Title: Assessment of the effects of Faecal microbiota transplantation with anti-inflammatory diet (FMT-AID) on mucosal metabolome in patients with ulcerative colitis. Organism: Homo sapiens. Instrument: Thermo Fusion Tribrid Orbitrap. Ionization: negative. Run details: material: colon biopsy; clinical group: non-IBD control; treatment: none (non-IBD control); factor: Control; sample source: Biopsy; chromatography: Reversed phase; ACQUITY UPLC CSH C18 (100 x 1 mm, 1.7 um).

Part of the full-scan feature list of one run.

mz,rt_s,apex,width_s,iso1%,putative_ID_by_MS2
116.9283,300,1.8e6,24,-,
91.0035,301,1.9e6,12,-,
218.1033,303,2.0e6,9,9,
146.9384,305,3.7e5,113,-,
727.4008,312,3.4e5,9,34,C32H55N8O11-
415.2315,313,1.1e6,9,18,C17H31N6O6-
91.0035,317,1.9e6,23,-,
572.1155,317,4.3e5,30,18,C19H23N7O12P-
207.9311,320,3.6e5,153,-,
235.9261,322,9.0e5,168,-,
89.0243,324,1.2e6,9,-,
115.9207,324,1.1e6,9,-,
146.9657,324,3.0e5,82,-,
117.0554,326,7.6e5,7,6,
203.0825,329,2.0e6,9,12,C11H11N2O2-
145.0505,329,1.5e6,7,-,
271.0703,329,1.3e6,9,13,C12H12N2NaO4-
116.9283,333,2.3e6,52,-,
186.0559,336,1.0e6,7,10,C11H8NO2-
142.0660,336,4.8e5,7,10,
245.1296,336,4.7e5,7,-,
277.0654,338,6.2e5,12,12,C13H13N2O3S-
240.9942,340,7.8e5,7,-,
191.0542,343,3.6e5,14,-,
181.0505,345,1.5e6,7,9,
91.0035,348,1.8e6,9,-,
190.0520,355,9.8e6,12,9,C10H8NO3-
91.0036,357,1.6e6,5,-,
253.0469,357,1.5e6,12,11,
160.0403,359,1.5e6,9,9,C9H6NO2-
204.0303,359,1.1e6,9,11,C10H6NO4-
190.9283,359,7.0e5,123,-,
684.3048,360,3.7e5,9,30,C29H46N7O10S-
91.0035,364,1.8e6,17,-,
115.9206,365,1.3e6,49,-,
416.2159,365,1.1e6,9,18,C17H30N5O7-
259.1303,367,9.1e5,9,11,gamma-Glutamylleucine; C11H20N2O5 [M-H]-
137.0243,369,2.4e6,7,8,
112.9855,371,1.4e6,40,-,C2F3O2-
289.0656,376,5.4e5,9,14,C14H13N2O3S-
392.1205,378,3.6e5,47,15,C15H22NO11-
116.9284,381,2.3e6,7,-,
112.9855,381,1.6e6,31,-,C2F3O2-
763.3579,383,3.0e5,9,70,
91.0035,386,2.6e6,17,-,
174.9560,386,7.9e5,259,-,
221.9468,390,5.5e5,190,4,
293.1147,390,3.8e5,7,14,
91.0035,392,2.5e6,14,-,
115.9206,397,1.4e6,7,-,
116.9282,400,2.4e6,59,-,
121.0292,402,5.9e5,10,6,
758.8690,402,4.1e5,9,83,
650.7911,405,1.4e6,10,66,
112.9854,411,1.4e6,10,-,
115.9205,416,1.6e6,37,-,
188.0927,416,3.2e5,10,7,C8H14NO4-
91.0035,418,2.0e6,12,-,
112.9855,418,1.4e6,28,-,C2F3O2-
259.1301,423,4.3e5,7,11,
394.1623,435,4.6e5,10,19,C18H24N3O7-
586.2525,437,5.6e5,7,-,
241.1194,439,4.5e5,9,10,C11H17N2O4-
116.9283,440,2.1e6,9,-,
460.2419,442,8.6e5,10,20,C19H34N5O8-
735.3803,442,4.8e5,9,78,
586.7446,444,1.2e6,7,59,
91.0035,445,1.8e6,24,-,
131.0712,445,3.3e5,10,7,
115.9207,447,1.5e6,10,-,
144.0453,447,4.0e5,16,-,C9H6NO-
542.7364,447,4.0e5,7,-,
495.2103,449,6.6e5,9,21,
160.8419,452,4.4e5,5,-,
162.8389,452,4.2e5,5,-,
91.0035,466,1.6e6,19,-,
165.0556,466,4.9e5,9,8,C9H9O3-
616.3323,468,1.5e6,9,28,C26H46N7O10-
116.9283,470,2.0e6,19,-,
511.7635,470,1.1e6,7,55,
219.0307,472,2.0e6,11,6,
183.0663,473,8.7e5,7,9,C9H11O4-
724.3271,473,5.9e5,5,77,
165.0192,473,5.6e5,66,9,
449.2051,475,2.2e6,5,23,C21H29N4O7-
173.0819,475,1.2e6,7,8,C8H13O4-
202.1085,479,1.6e6,9,9,C9H16NO4-
115.9207,480,1.5e6,12,-,
91.0035,484,1.6e6,19,-,
112.9855,486,1.2e6,12,-,C2F3O2-
151.0399,491,2.2e6,7,9,
115.9206,491,1.7e6,16,-,
236.0929,491,5.7e5,12,12,
116.9283,496,2.0e6,7,-,
171.0661,496,7.7e5,17,8,C8H11O4-
91.0035,500,1.6e6,7,-,
660.3480,503,3.0e5,5,71,
116.9282,505,2.1e6,17,-,
91.0035,505,1.6e6,12,-,
115.9206,507,1.9e6,9,-,
187.0975,508,3.5e6,7,9,C9H15O4-
209.0795,508,3.4e5,7,-,
112.9855,510,1.4e6,31,-,C2F3O2-
225.0617,510,5.0e5,91,7,C7H13O8-
211.0547,510,3.5e5,21,8,
145.0869,514,5.3e5,7,5,
677.3422,517,3.1e5,5,65,
814.3857,519,4.2e5,12,36,
259.0284,521,8.3e5,23,-,
214.1449,521,3.1e5,5,-,C11H20NO3-
91.0035,524,1.5e6,19,-,
137.0243,526,6.2e5,33,7,
112.9855,528,1.4e6,9,-,C2F3O2-
159.1026,528,3.8e5,7,-,
116.9283,531,2.1e6,35,-,
405.1925,533,6.7e5,7,20,Cortisone; C21H28O5 [M+HCOO]-
201.1132,533,6.7e5,7,-,
422.1827,533,5.7e5,7,25,
115.9207,535,2.6e6,9,-,
91.0036,535,1.4e6,49,-,
115.9206,538,2.9e6,9,-,
228.1606,540,3.6e5,5,-,
259.0284,542,1.3e6,21,10,
130.9440,543,9.1e5,70,-,
230.9970,543,8.7e5,28,8,C8H7O6S-
115.9207,545,2.7e6,12,-,
179.0713,549,2.1e6,7,-,
251.0929,549,4.0e5,7,-,C13H15O5-
146.9658,549,3.6e5,28,-,
160.8422,552,2.1e6,23,-,
162.8391,552,1.9e6,23,2,
293.0501,552,5.1e5,7,-,
247.0443,552,4.1e5,7,-,
190.9286,554,1.5e6,16,3,
170.8710,554,1.2e6,21,1,
180.8998,554,9.8e5,14,2,
126.8810,554,7.8e5,10,2,
136.9098,554,5.6e5,12,2,
221.0822,554,3.6e5,10,11,
226.9663,554,3.0e5,12,11,
112.9856,555,2.2e6,17,2,C2F3O2-
146.9386,555,9.0e5,14,2,
158.9786,555,4.7e5,14,12,
242.1766,557,6.3e6,7,14,C13H24NO3-
310.1644,557,9.9e5,7,-,C14H25NNaO5-
349.2029,557,5.2e5,9,21,
193.0872,559,1.5e6,7,12,
313.1201,559,8.2e5,9,16,
390.2508,559,6.4e5,5,-,
369.2291,559,4.2e5,17,19,C20H33O6-
337.1877,559,3.6e5,7,-,
207.1029,561,1.1e6,9,12,
251.0930,561,8.5e5,9,13,
286.2030,561,3.4e5,7,-,C15H28NO4-
660.1695,562,9.8e5,10,39,
187.8612,562,3.4e5,9,-,
351.2186,564,9.0e6,7,22,
419.2063,564,1.8e6,7,23,
414.2145,564,1.3e6,7,21,
387.1954,564,8.9e5,7,21,
333.2079,564,8.9e5,7,22,
451.1440,564,5.7e5,7,19,
315.1973,564,3.6e5,7,18,
353.2338,566,1.2e6,9,21,C20H33O5-
146.9659,566,4.0e5,12,-,
229.1447,568,3.3e5,7,-,C12H21O4-
420.2515,569,4.6e7,9,25,
374.2454,569,8.9e6,7,23,
115.9207,569,3.7e6,14,-,
410.2226,571,2.0e6,7,21,
506.1972,571,1.8e6,9,31,
437.2411,571,1.7e6,7,23,
187.1339,571,3.2e5,7,-,C10H19O3-
375.0530,573,9.3e5,5,-,
329.0474,573,5.2e5,5,-,
311.1867,573,4.0e5,9,17,
207.1391,573,3.0e5,7,-,C13H19O2-
130.9441,575,3.2e6,12,-,
668.4295,575,5.8e5,5,37,
293.1764,577,1.6e7,7,19,
309.1713,577,2.1e6,7,18,C17H25O5-
236.1056,577,1.2e6,7,12,
361.1640,577,1.0e6,7,21,
239.1291,577,8.6e5,7,13,C13H19O4-
587.3601,577,7.4e5,5,-,
221.1548,577,5.4e5,7,-,
329.1531,577,3.9e5,7,-,
378.1542,577,3.4e5,7,19,
220.1470,577,3.2e5,7,-,
333.2077,578,1.5e6,9,22,
243.1605,580,9.6e5,9,12,Brassylic acid; C13H24O4 [M-H]-
636.3508,580,5.4e5,10,28,
558.3347,580,4.7e5,12,25,
568.3634,582,1.4e7,14,30,
450.3001,582,4.9e6,14,24,C22H45NO6P-
115.9207,582,3.3e6,10,-,
395.2447,582,1.4e6,7,23,
459.2035,582,6.7e5,10,24,
379.2499,582,3.1e5,7,18,C22H35O5-
187.1340,583,1.3e6,7,11,C10H19O3-
227.1655,583,3.3e5,7,-,
264.0089,583,3.3e5,7,10,Tizoxanide; C10H7N3O4S [M-H]-
270.2080,583,3.2e5,5,-,C15H28NO3-
115.9208,585,2.2e6,9,-,
194.0824,585,9.6e5,7,-,
435.2513,587,1.6e7,7,26,C23H35N2O6-
327.2336,587,6.3e6,16,23,C22H31O2-
471.2285,587,1.9e6,5,24,C23H36ClN2O6-
498.2468,587,5.4e5,5,20,
291.1607,587,4.2e5,7,-,C17H23O4-
480.3108,592,4.4e7,18,26,
390.2407,592,1.3e6,7,22,C21H32N3O4-
580.2360,592,5.5e5,14,32,
134.8946,594,7.4e5,18,-,
488.3153,594,5.6e5,14,27,
267.1143,594,3.1e5,7,18,C16H15N2O2-
464.3027,596,2.6e6,11,28,
403.1590,596,2.0e6,14,21,
303.2294,596,1.6e6,9,26,
548.2981,596,1.3e6,18,25,
303.2258,596,9.5e5,14,32,
303.2236,596,6.2e5,12,22,
303.2337,598,8.2e7,14,21,C20H31O2-
607.4744,598,1.2e6,12,39,C40H63O4-
266.1037,600,5.1e6,7,14,
116.9284,600,4.0e6,14,-,
371.2210,600,2.2e6,14,23,
339.2099,600,5.2e5,12,21,
303.2440,600,3.4e5,16,-,
277.1813,601,2.0e6,7,16,C17H25O3-
439.2086,601,3.7e5,12,24,
311.2229,601,3.5e5,14,18,
215.1653,601,3.1e5,9,-,C12H23O3-
259.0285,603,2.2e6,27,10,C10H11O6S-
311.1691,603,1.7e6,44,18,C17H27O3S-
297.1535,603,1.1e6,46,14,C16H25O3S-
312.9928,603,6.3e5,32,14,
265.1483,603,3.1e5,46,11,
279.2331,605,9.8e6,11,20,
115.9207,605,7.6e6,18,11,
279.1975,605,4.5e6,7,18,
116.9282,605,4.5e6,28,-,
130.9441,605,3.3e6,39,-,
100.9335,605,2.8e6,49,-,
112.9856,605,2.1e6,39,2,C2F3O2-
379.1588,605,1.9e6,11,18,
233.1548,605,1.2e6,7,14,
325.1849,605,1.1e6,69,19,C18H29O3S-
398.1328,605,5.8e5,11,16,
347.1845,605,4.7e5,7,-,
452.3155,607,6.3e5,11,21,
347.2208,607,3.4e5,11,16,
115.9207,608,7.5e6,18,-,
343.2496,608,4.8e5,9,17,C19H35O5-
313.2387,608,4.2e5,14,-,
453.2867,610,1.7e6,7,25,C25H41O7-
407.2811,610,1.1e6,7,22,C24H39O5-
277.1451,610,7.8e5,9,15,
594.3790,612,2.5e6,11,31,LPC 20:1; C28H56NO7P [M+HCOO]-
293.2127,612,3.3e5,7,16,C18H29O3-
448.3079,614,2.1e6,12,30,C26H42NO5-
281.2126,614,4.8e5,7,14,
315.2545,615,3.8e5,9,16,C18H35O4-
506.3263,617,5.5e6,10,27,
574.3139,617,3.5e5,10,26,
115.9208,619,5.4e6,7,-,
269.2127,619,1.4e6,9,15,
285.2076,619,3.3e5,7,16,
115.9207,622,5.7e6,10,-,
271.2283,622,1.7e6,12,17,C16H31O3-
536.3732,622,3.7e5,17,28,LPE 22:0; C27H56NO7P [M-H]-
295.2283,624,9.8e6,7,20,C18H31O3-
481.3656,624,1.3e6,7,29,
567.3118,624,1.0e6,7,37,
363.2160,624,7.4e5,7,18,C19H32NaO5-
498.3559,624,3.9e5,7,-,
144.9234,624,3.3e5,42,-,
250.1451,626,1.3e6,7,15,
307.2283,626,3.8e5,7,-,
293.2128,626,3.7e5,9,18,
276.1609,628,1.3e6,9,16,
291.1607,628,3.7e5,14,17,C17H23O4-
329.2491,629,9.7e6,10,24,C22H33O2-
319.2284,629,2.8e6,9,20,
498.2637,629,1.2e6,7,24,LPE 20:5; C25H42NO7P [M-H]-
397.2367,629,5.0e5,9,23,
343.2284,629,3.4e5,7,22,
429.1746,629,3.0e5,10,26,
115.9207,631,5.8e6,10,-,
512.3003,631,1.6e6,7,24,LPC 14:0; C22H46NO7P [M+HCOO]-
311.2232,631,5.8e5,9,17,
424.2479,631,5.6e5,9,20,
494.3263,631,3.2e5,10,22,LPE 19:0; C24H50NO7P [M-H]-
130.9441,633,2.8e6,9,-,
297.2440,635,1.1e6,9,17,
562.3162,635,6.7e5,7,27,LPC 18:3; C26H48NO7P [M+HCOO]-
474.2636,635,4.7e5,12,23,LPE 18:3; C23H42NO7P [M-H]-
437.2918,635,3.0e5,7,-,C25H41O6-
347.1723,636,1.2e6,7,-,
552.3683,636,5.5e5,7,26,
321.2441,636,3.0e5,9,18,
538.3164,638,1.4e6,9,26,
464.3162,640,4.1e7,11,25,
450.2642,640,1.9e6,9,23,LPE 16:1; C21H42NO7P [M-H]-
532.3033,640,1.2e6,14,25,
564.2414,640,7.0e5,11,29,
447.0934,640,5.0e5,5,-,
551.3867,640,3.9e5,7,36,Antioxidant 1024; C34H52N2O4 [M-H]-
524.2795,643,1.2e6,9,26,LPE 22:6; C27H44NO7P [M-H]-
405.1749,643,9.5e5,9,22,
134.8946,643,9.1e5,11,-,
500.2795,645,8.5e6,7,29,
305.2493,645,6.8e6,9,23,
116.9283,645,4.6e6,11,-,
100.9336,645,4.0e6,9,-,
255.2334,645,3.2e6,9,17,
355.1591,645,2.4e6,9,20,
496.3422,645,3.6e5,11,28,C24H51NO7P-
568.2671,645,3.0e5,7,26,
115.9208,647,1.0e7,14,-,
329.2493,647,5.8e6,9,23,
130.9442,647,5.4e6,28,-,
492.3472,647,1.1e6,18,25,C25H51NO6P-
526.3162,647,6.6e5,7,22,
375.2397,647,3.2e5,20,17,
711.4244,649,1.5e6,5,41,
297.2441,649,1.1e6,11,18,
435.2511,649,8.2e5,7,26,C23H35N2O6-
747.4014,649,4.0e5,5,38,
564.3321,650,1.1e7,9,30,LPC 18:2; C26H50NO7P [M+HCOO]-
299.2597,650,3.1e6,13,19,
529.2819,650,2.2e6,7,33,
588.3321,650,6.4e5,14,29,LPC 20:4; C28H50NO7P [M+HCOO]-
554.3841,650,4.5e5,7,27,
632.3197,650,3.9e5,9,27,C28H52NNaO11P-
476.2794,652,1.3e7,9,26,LPE 18:2; C23H44NO7P [M-H]-
116.9281,654,5.1e6,22,-,
526.2952,654,1.9e6,7,30,LPE 22:5; C27H46NO7P [M-H]-
544.2671,654,4.7e5,11,21,
466.3313,656,3.7e6,11,26,C23H49NO6P-
283.2648,656,3.7e6,13,19,
552.3321,656,4.0e5,7,-,
115.9208,658,1.2e7,11,-,
116.9281,658,5.3e6,13,12,
100.9336,658,4.4e6,13,-,
383.1905,658,2.2e6,9,23,
502.2952,658,1.3e6,7,26,LPE 20:3; C25H46NO7P [M-H]-
132.9234,658,1.3e6,23,-,
464.2801,658,1.0e6,7,21,C22H43NO7P-
131.9442,658,6.0e5,23,6,
113.9263,658,5.9e5,22,-,
101.9337,658,5.3e5,22,6,
339.2006,658,4.4e5,67,-,
117.9189,658,3.3e5,22,-,
99.9258,658,3.2e5,22,-,
490.3315,659,2.1e6,9,27,C25H49NO6P-
434.2687,659,5.1e5,7,19,C21H41NO6P-
608.3197,661,8.7e5,11,25,
540.3325,663,3.0e7,9,28,
495.3105,663,9.1e5,9,25,
422.2690,663,7.7e5,9,-,C20H41NO6P-
518.3630,663,7.4e5,14,27,C27H53NO6P-
530.3037,663,6.7e5,9,21,
480.3106,663,4.6e5,12,24,
452.2798,667,3.6e7,9,23,LPE 16:0; C21H44NO7P [M-H]-
115.9208,667,7.1e6,12,17,
281.2492,668,1.9e7,9,20,
116.9283,668,5.0e6,9,-,
100.9336,668,3.8e6,12,-,
381.1749,668,2.6e6,9,23,
520.2670,668,8.9e5,7,21,
327.2548,668,7.8e5,10,19,C19H35O4-
359.0353,668,6.6e5,60,16,
99.9258,668,3.0e5,9,-,
115.9208,670,1.1e7,7,11,
100.9336,670,4.1e6,7,-,
460.2844,670,3.8e6,7,26,
303.2336,670,1.7e6,7,21,
349.2369,670,4.9e5,9,19,
478.3304,670,4.2e5,9,20,
695.4296,672,1.3e7,7,44,C40H59N2O8-
528.3109,672,1.6e6,7,28,LPE 22:4; C27H48NO7P [M-H]-
731.4063,672,6.7e5,7,40,
566.3480,673,1.3e7,9,31,LPC 18:1; C26H52NO7P [M+HCOO]-
693.4143,673,9.9e5,7,40,C40H57N2O8-
556.3193,673,3.0e5,9,-,
478.2961,677,4.4e7,10,24,
578.2205,677,5.7e5,9,29,
546.2828,679,9.9e5,9,22,
431.1910,679,6.0e5,9,24,
331.2651,680,6.1e6,9,24,C22H36O2 [M-H]-
116.9282,680,3.3e6,7,-,
524.3370,682,2.1e6,7,26,C25H51NO8P-
115.9209,684,6.9e6,7,-,
100.9337,684,2.6e6,7,-,
134.8947,684,1.2e6,7,-,
554.3476,684,9.8e5,9,24,
436.2850,686,6.3e7,11,23,C21H43NO6P-
134.8946,686,1.2e6,18,-,
536.2098,686,1.1e6,9,25,
